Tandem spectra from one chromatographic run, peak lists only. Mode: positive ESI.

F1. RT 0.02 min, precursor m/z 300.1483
strong (>30%): 268.2424 283.2459
medium (5-30%): 157.9191 212.2019 238.1552 241.9431 256.7969 264.2698 281.1674 282.3404
weak (<5%): 71.1042 129.0215 202.0616 246.2925

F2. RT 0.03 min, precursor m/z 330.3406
strong (>30%): 330.3382
weak (<5%): 122.8425 146.9185 149.0790 282.1435 298.0613 321.6690

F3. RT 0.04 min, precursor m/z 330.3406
strong (>30%): 254.1013 312.3374 313.2257
medium (5-30%): 130.1476 175.0293 180.2263 197.1246 238.1700 248.1872 249.9845 253.3112 255.1601 268.1821 269.3254 273.0328 284.3200 294.3506
weak (<5%): 118.1229 245.0698

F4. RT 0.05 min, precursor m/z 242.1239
strong (>30%): 224.1111 225.2123
medium (5-30%): 127.0699 139.0353 142.1577 159.9276 182.1830 195.2097 207.2505 223.1347
weak (<5%): 81.1034 143.0786 212.1893

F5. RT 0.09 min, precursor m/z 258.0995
strong (>30%): 258.0973
weak (<5%): 90.9300 94.9590 100.9959 106.9802 112.0596 112.0667 119.9172 132.0100 137.8164 155.8085 169.9375 212.2364 213.8977

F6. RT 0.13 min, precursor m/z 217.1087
strong (>30%): 155.0865 173.0966 189.2016 199.1918
medium (5-30%): 95.1081 129.1053 130.1172 133.1407 143.0905 157.0248 200.0798
weak (<5%): 135.0246

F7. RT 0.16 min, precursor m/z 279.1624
strong (>30%): 149.0862 151.1201 205.1667 220.9919 243.2135 249.7962 261.2852
medium (5-30%): 123.1024 136.1498 137.1651 161.2105 193.1404 204.1786 215.2050 218.8708 237.1067
weak (<5%): 156.9751

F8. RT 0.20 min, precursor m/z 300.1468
strong (>30%): 241.0830 268.2781 283.2208
medium (5-30%): 232.1664 242.2838 244.2729 272.1897
weak (<5%): 240.0841

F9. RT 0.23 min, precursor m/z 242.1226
strong (>30%): 224.2342 225.2368
medium (5-30%): 164.0910 179.1380 182.0577 183.0697 222.9879
weak (<5%): 160.9461 210.1611

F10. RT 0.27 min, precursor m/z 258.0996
strong (>30%): 258.0988
weak (<5%): 111.0829 118.1081 138.0788 241.8317

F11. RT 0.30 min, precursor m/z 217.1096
strong (>30%): 154.9100 173.1513 199.1622
medium (5-30%): 129.0567 159.1505

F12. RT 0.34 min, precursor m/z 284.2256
strong (>30%): 249.3097 267.3195
medium (5-30%): 136.1764 177.1644 197.2467 212.0819 221.2722 224.2327 226.2129 239.2945 248.2075 265.7488
weak (<5%): 126.9830 150.1446

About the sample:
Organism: Homo sapiens
Instrument: LTQ Orbitrap Velos
Time: 48 h
Strain: HEK293T
Material: cells
Study: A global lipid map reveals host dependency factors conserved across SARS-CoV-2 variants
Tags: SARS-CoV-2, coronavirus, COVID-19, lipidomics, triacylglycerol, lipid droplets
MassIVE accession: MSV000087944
